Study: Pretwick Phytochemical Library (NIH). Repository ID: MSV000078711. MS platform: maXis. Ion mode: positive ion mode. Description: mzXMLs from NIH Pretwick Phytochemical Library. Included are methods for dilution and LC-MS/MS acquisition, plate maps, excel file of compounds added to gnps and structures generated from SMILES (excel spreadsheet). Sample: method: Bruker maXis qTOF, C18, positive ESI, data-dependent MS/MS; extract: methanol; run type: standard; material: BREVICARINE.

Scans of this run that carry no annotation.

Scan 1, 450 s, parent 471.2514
{"ms2": [[172.1184, 100], [174.1085, 22], [182.8878, 27], [184.8985, 29], [197.9710, 33], [208.0753, 39], [209.2067, 46], [275.1266, 33], [284.7765, 41], [284.8134, 33], [286.0138, 32], [301.7649, 19], [306.1298, 28], [354.2657, 5], [385.6837, 5], [435.7263, 18], [469.3708, 17]]}

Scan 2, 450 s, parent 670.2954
{"ms2": [[121.0156, 29], [123.1641, 37], [157.0206, 38], [158.9643, 31], [184.8958, 42], [241.1697, 32], [283.2645, 36], [287.0008, 33], [309.2753, 67], [311.2896, 100], [312.3021, 33], [313.1902, 34], [314.2018, 33], [339.0041, 28], [341.0115, 31], [343.2054, 44], [369.7983, 45], [379.2228, 31], [393.3036, 31], [406.7458, 39], [411.2614, 29], [442.2228, 40], [507.2742, 32], [521.3742, 32], [549.4960, 33], [562.0702, 31], [564.3846, 31], [574.3334, 41]]}

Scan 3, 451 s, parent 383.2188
{"ms2": [[121.9676, 71], [184.8902, 67], [201.0292, 67], [218.9938, 100], [228.1045, 63], [243.1143, 63], [254.9127, 18], [256.2204, 67], [269.7096, 90], [273.1262, 47], [300.0626, 98], [318.9501, 20], [324.3147, 24], [381.2832, 74]]}

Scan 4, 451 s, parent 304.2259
{"ms2": [[128.0553, 90], [183.8525, 44], [205.1930, 82], [212.2330, 100], [264.1559, 95]]}

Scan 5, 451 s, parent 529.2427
{"ms2": [[140.1497, 100], [177.1494, 80], [182.8904, 81], [213.0032, 61], [307.8312, 46], [357.1632, 87], [367.2001, 63], [371.1579, 63], [380.7899, 50], [388.2046, 41], [400.1491, 74], [401.8070, 85], [444.3133, 54], [446.3334, 59], [459.7318, 33], [482.3861, 57], [527.3987, 81], [527.7233, 26]]}

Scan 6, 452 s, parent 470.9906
{"ms2": [[110.8645, 10], [116.0560, 16], [117.0550, 22], [118.9966, 21], [125.0975, 16], [128.1375, 21], [129.0007, 19], [132.9547, 2], [172.1174, 100], [178.1388, 23], [181.0915, 20], [186.8900, 16], [187.1404, 19], [200.9276, 13], [254.0460, 10], [286.0471, 14], [294.1724, 10], [343.1498, 14], [389.1894, 16], [429.2733, 17], [439.0599, 6], [453.2218, 12], [467.7893, 8], [469.3230, 15]]}

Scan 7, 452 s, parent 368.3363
{"ms2": [[142.9341, 100], [153.0703, 47], [253.0634, 61], [263.1573, 49], [321.2681, 51], [325.3332, 59]]}

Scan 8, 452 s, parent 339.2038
{"ms2": [[125.1308, 49], [150.0883, 33], [184.8793, 43], [224.1301, 30], [323.1615, 100], [337.2580, 41]]}

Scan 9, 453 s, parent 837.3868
{"ms2": [[99.0455, 57], [132.9868, 34], [158.9638, 40], [172.0973, 54], [172.8710, 35], [184.8901, 68], [226.9516, 100], [228.2006, 40], [240.9623, 34], [243.9279, 42], [294.9579, 38], [299.1358, 44], [301.1460, 45], [384.2930, 32], [459.2026, 34], [477.3200, 35], [507.4170, 40], [531.8825, 32], [567.8643, 38], [584.4406, 31], [608.4006, 34], [617.3982, 46], [659.2326, 45], [676.3586, 52], [776.4614, 39], [781.6274, 30], [834.5640, 34], [835.3914, 32]]}

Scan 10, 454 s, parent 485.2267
{"ms2": [[111.0826, 100], [124.9462, 71], [211.0562, 63], [225.0907, 38], [261.2818, 42], [405.2853, 71], [419.2994, 63], [437.4642, 35], [455.1645, 54]]}

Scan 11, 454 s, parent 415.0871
{"ms2": [[116.0522, 100], [117.0550, 59], [172.1220, 45], [211.0905, 47], [213.8723, 38], [218.1049, 11], [311.2944, 26], [347.1876, 29], [370.9356, 26], [408.3281, 38], [412.3596, 22], [413.1926, 45], [413.3162, 32]]}

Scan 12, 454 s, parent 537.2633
{"ms2": [[120.0519, 67], [123.0801, 67], [177.1203, 68], [182.8931, 37], [195.0553, 55], [210.0854, 100], [216.8458, 8], [220.1348, 72], [283.2703, 75], [309.1211, 77], [331.9866, 63], [352.2530, 50], [356.9640, 83], [359.1935, 60], [363.1687, 55], [391.0646, 58], [418.7291, 48], [419.2390, 48], [471.3517, 35], [481.2678, 38], [490.2026, 37], [511.3701, 8], [535.3124, 63]]}

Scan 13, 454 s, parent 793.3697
{"ms2": [[139.0751, 84], [187.9008, 69], [203.1824, 100], [215.0705, 73], [233.0729, 71], [262.3283, 80], [282.9388, 65], [297.0811, 73], [299.1635, 71], [321.1470, 76], [361.3353, 82], [491.2255, 71], [493.9907, 96], [505.1335, 67], [511.3971, 76], [545.7790, 75], [553.2482, 86], [600.2410, 73], [604.3781, 75], [684.0203, 75], [733.4626, 69], [786.5879, 98], [789.2247, 94], [790.5378, 100], [790.5820, 94], [790.8246, 67], [791.5233, 71], [791.6979, 67]]}

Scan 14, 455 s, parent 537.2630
{"ms2": [[120.0193, 47], [123.0514, 47], [129.9882, 42], [135.1161, 40], [147.1237, 46], [185.0961, 47], [197.9877, 34], [206.1321, 62], [219.0584, 49], [220.9536, 29], [249.1154, 38], [266.8055, 40], [268.3094, 25], [281.1741, 31], [285.2703, 35], [332.8177, 31], [341.1180, 40], [346.7985, 33], [371.1505, 49], [403.2008, 54], [425.2194, 36], [426.2358, 29], [505.2903, 35], [524.3002, 39], [525.0479, 39], [530.3511, 54], [533.9598, 52], [535.3271, 100]]}

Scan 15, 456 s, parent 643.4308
{"ms2": [[121.0139, 87], [122.0116, 52], [123.0007, 51], [123.0382, 51], [129.9905, 81], [137.0077, 100], [138.0127, 47], [139.0243, 54], [153.0023, 64], [154.0085, 44], [157.9621, 41], [171.0148, 46], [172.0139, 48], [187.0643, 50], [196.0908, 52], [255.2212, 45], [271.8680, 46], [283.2574, 53], [284.2635, 82], [299.6871, 43], [311.2993, 65], [319.1316, 50], [342.1443, 44], [373.3161, 42], [391.3011, 70], [560.3821, 73], [606.3959, 44], [640.9355, 47]]}

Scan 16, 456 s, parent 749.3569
{"ms2": [[107.9647, 71], [167.0671, 61], [182.9174, 60], [185.8821, 55], [188.1302, 53], [225.0789, 100], [226.9516, 58], [228.1287, 60], [252.8833, 73], [275.1199, 82], [284.8469, 66], [341.3055, 73], [386.2232, 55], [391.0293, 56], [393.3390, 52], [416.2325, 63], [451.2371, 61], [468.2977, 52], [563.3778, 52], [639.3594, 56], [659.4071, 66], [670.4408, 52], [687.4656, 56], [704.1069, 56], [716.4122, 65], [745.5156, 55], [746.5974, 53], [747.5685, 68]]}

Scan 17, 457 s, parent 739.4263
{"ms2": [[123.1132, 4], [161.0537, 4], [163.1340, 5], [184.8848, 5], [198.9914, 5], [200.9474, 4], [205.1104, 5], [226.9460, 4], [274.8755, 4], [285.1559, 6], [294.9308, 5], [346.6909, 5], [349.2376, 5], [381.2017, 4], [381.2426, 5], [381.2953, 100], [382.2977, 26], [383.1588, 6], [383.2932, 4], [385.2330, 10], [404.2883, 5], [533.4768, 5], [574.5334, 5], [650.2855, 4], [706.4957, 5], [735.4852, 4], [736.5148, 5], [737.4833, 6]]}

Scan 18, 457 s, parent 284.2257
{"ms2": [[102.0937, 70], [105.0788, 34], [188.0755, 84], [201.2042, 98], [209.0626, 77], [214.1551, 59], [220.8736, 100], [230.0897, 11], [240.2617, 64], [276.0250, 32], [276.6933, 30]]}

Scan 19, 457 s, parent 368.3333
{"ms2": [[137.8830, 87], [139.9825, 36], [153.9482, 44], [184.0550, 97], [189.8456, 77], [212.2661, 49], [267.0199, 100], [311.9901, 31], [323.6950, 44], [325.3335, 87], [349.1484, 97], [366.1635, 49], [366.3159, 82], [368.3337, 77]]}

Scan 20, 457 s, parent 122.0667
{"ms2": [[103.9516, 16], [105.0584, 15], [106.0637, 100], [107.0773, 46]]}

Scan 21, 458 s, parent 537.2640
{"ms2": [[121.0659, 81], [139.0674, 81], [148.0448, 78], [148.0811, 62], [166.0473, 60], [167.0695, 91], [173.0779, 60], [190.1089, 100], [195.0611, 67], [208.1284, 78], [213.0778, 78], [214.0822, 69], [214.9333, 60], [228.2007, 84], [236.1342, 84], [256.2713, 83], [265.3152, 83], [266.9971, 64], [284.2861, 59], [289.1692, 59], [301.0529, 59], [308.9986, 83], [370.1770, 88], [382.2826, 65], [405.1771, 71], [453.2938, 64], [477.3104, 71], [537.2636, 60]]}

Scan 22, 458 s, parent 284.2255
{"ms2": [[95.0869, 48], [102.0951, 100], [116.1052, 42], [135.1160, 45], [140.0343, 34], [156.9706, 42], [159.9896, 53], [165.1586, 11], [172.1653, 40], [186.1887, 60], [197.1651, 41], [211.1136, 50], [235.1253, 41], [265.1369, 26]]}

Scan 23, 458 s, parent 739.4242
{"ms2": [[110.0404, 11], [121.0199, 18], [142.9366, 15], [156.9431, 12], [179.0138, 13], [228.9981, 11], [234.0858, 12], [264.9199, 13], [273.0703, 12], [325.8900, 13], [332.8211, 12], [378.3161, 11], [381.2972, 100], [382.3029, 13], [383.3061, 18], [384.7029, 11], [393.2598, 12], [400.0934, 15], [439.7983, 12], [489.0663, 13], [564.0957, 12], [596.7839, 12], [604.3242, 11], [622.7161, 12], [681.3941, 16], [696.5013, 12], [737.4918, 29], [737.5645, 13]]}

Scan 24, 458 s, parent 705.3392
{"ms2": [[107.9688, 71], [121.1206, 80], [123.9471, 75], [158.9642, 86], [175.9568, 68], [178.1149, 69], [196.9779, 68], [209.0050, 85], [216.9191, 69], [226.9502, 66], [227.1617, 80], [245.1134, 75], [263.1283, 80], [265.1110, 100], [276.1208, 69], [286.1515, 75], [300.1419, 86], [320.1491, 83], [346.7834, 68], [353.3333, 76], [371.1647, 68], [462.2812, 71], [527.0788, 69], [531.3091, 68], [535.5840, 88], [603.8937, 88], [703.4095, 73], [703.5151, 71]]}

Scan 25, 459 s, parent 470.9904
{"ms2": [[116.0531, 100], [123.8984, 26], [143.8589, 55], [169.8360, 18], [172.1185, 35], [173.1145, 42], [180.9924, 25], [234.1040, 37], [237.0702, 29], [251.0886, 29], [273.0176, 44], [286.0236, 34], [394.1680, 34], [401.7033, 9], [437.1852, 19], [439.2225, 30], [463.0235, 43], [469.3488, 21], [469.4351, 10]]}

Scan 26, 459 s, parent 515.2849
{"ms2": [[107.9729, 53], [115.0418, 85], [116.0495, 78], [121.0637, 53], [143.0175, 100], [155.0564, 67], [176.0650, 62], [184.8983, 95], [187.7999, 17], [252.8609, 67], [257.1386, 55], [283.2568, 65], [337.2362, 75], [341.1876, 52], [350.0898, 67], [352.8247, 30], [371.1617, 62], [381.2988, 53], [403.2045, 53], [429.3319, 72], [446.1989, 27], [450.3114, 20], [471.3213, 63], [481.2415, 78], [499.2195, 58], [512.4597, 50], [513.5010, 50]]}

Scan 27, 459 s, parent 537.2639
{"ms2": [[110.0739, 97], [133.9802, 62], [150.0957, 72], [151.0726, 97], [155.9649, 88], [173.0779, 62], [175.0867, 57], [190.8643, 62], [208.1314, 64], [211.0703, 100], [236.1305, 60], [282.2831, 72], [283.2771, 72], [284.3265, 71], [312.3207, 72], [357.1559, 78], [363.1688, 69], [372.1710, 69], [403.7644, 64], [405.2414, 64], [423.2037, 60], [426.3015, 71], [457.3029, 59], [479.2399, 71], [489.3439, 60], [507.2830, 78], [533.8539, 71], [535.5337, 67]]}

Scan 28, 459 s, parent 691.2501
{"ms2": [[97.8883, 53], [117.1003, 76], [137.1036, 71], [201.8711, 66], [218.0874, 53], [224.9236, 63], [233.1277, 59], [308.9043, 62], [368.1963, 50], [372.9201, 62], [381.2873, 81], [385.2381, 60], [389.2524, 47], [400.8155, 60], [422.4598, 54], [439.3521, 59], [505.3215, 69], [537.4929, 51], [540.4083, 57], [590.3644, 49], [601.7488, 49], [665.3384, 46], [679.4269, 60], [686.5161, 66], [687.9561, 49], [688.4938, 50], [689.4290, 60], [689.4902, 100]]}

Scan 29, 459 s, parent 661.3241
{"ms2": [[129.0735, 59], [159.1400, 79], [182.0812, 77], [240.2309, 68], [255.1194, 80], [307.1125, 70], [309.2822, 55], [329.0992, 100], [337.1779, 71], [340.2841, 73], [357.8708, 55], [360.7304, 68], [369.7867, 57], [374.2973, 70], [381.3184, 84], [463.3235, 62], [485.2055, 62], [488.3011, 100], [495.2611, 59], [499.2420, 57], [533.0817, 75], [573.4893, 70], [615.4865, 68], [625.0926, 59], [626.2326, 57], [629.8936, 93], [633.4449, 79], [659.4527, 57]]}

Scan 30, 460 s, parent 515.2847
{"ms2": [[104.9992, 51], [107.9647, 46], [111.1162, 50], [115.0184, 67], [123.1331, 54], [143.0141, 100], [144.0213, 69], [151.8172, 45], [157.0829, 59], [158.0146, 54], [158.9630, 48], [161.0285, 49], [162.9409, 29], [196.0657, 67], [243.9406, 56], [252.8674, 50], [275.9061, 49], [280.3203, 29], [291.2001, 49], [325.0141, 49], [381.2795, 56], [408.7707, 34], [441.1393, 36], [458.4570, 31], [472.0953, 59], [473.3848, 41], [505.9749, 30], [513.6095, 27]]}
